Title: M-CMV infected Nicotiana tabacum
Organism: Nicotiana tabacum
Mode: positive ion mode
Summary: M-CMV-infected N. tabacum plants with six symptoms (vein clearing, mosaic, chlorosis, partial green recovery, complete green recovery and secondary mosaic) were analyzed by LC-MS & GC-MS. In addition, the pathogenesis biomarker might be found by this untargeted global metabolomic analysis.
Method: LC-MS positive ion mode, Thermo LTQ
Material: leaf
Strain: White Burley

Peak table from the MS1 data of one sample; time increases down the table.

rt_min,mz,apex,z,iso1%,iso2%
6.18,779.6,1.9e4,-,-,-
6.18,864.5,1.7e4,-,-,-
6.18,968.8,1.6e4,-,-,-
6.18,949.8,1.5e4,-,-,-
6.18,997.5,1.4e4,-,-,-
6.18,390.5,1.3e4,-,-,-
6.19,854.9,5.6e4,1,61,-
6.19,822.7,3.8e4,-,-,-
6.19,885.5,3.6e4,-,-,-
6.19,627.7,3.1e4,-,-,-
6.19,812.7,2.8e4,1,72,-
6.19,934.7,2.5e4,-,-,-
6.19,936.5,2.4e4,-,-,-
6.19,899.9,2.2e4,-,-,-
6.19,844.0,2.1e4,-,-,-
6.19,894.1,2.1e4,-,-,-
6.19,732.6,2.0e4,1,60,-
6.19,832.7,1.8e4,-,-,-
6.19,857.8,1.8e4,1,63,-
6.19,866.5,1.8e4,1,53,-
6.19,794.7,1.7e4,-,-,-
6.19,785.0,1.5e4,-,-,-
6.19,963.4,1.4e4,-,-,-
6.19,921.9,1.3e4,-,-,-
6.20,880.1,7.3e4,-,-,-
6.20,789.6,6.4e4,-,-,-
6.20,862.5,3.0e4,-,-,-
6.20,624.3,2.9e4,-,-,-
6.20,640.6,2.3e4,1,62,-
6.20,884.8,1.7e4,-,-,-
6.20,811.6,1.6e4,-,-,-
6.20,688.6,1.4e4,-,-,-
6.20,762.4,1.4e4,-,-,-
6.20,324.3,1.3e4,-,-,-
6.21,706.1,5.8e4,-,-,-
6.21,874.7,5.5e4,-,-,-
6.21,902.1,4.4e4,-,-,-
6.21,624.5,3.9e4,1,63,-
6.21,877.9,3.4e4,-,-,-
6.21,982.8,3.0e4,-,-,-
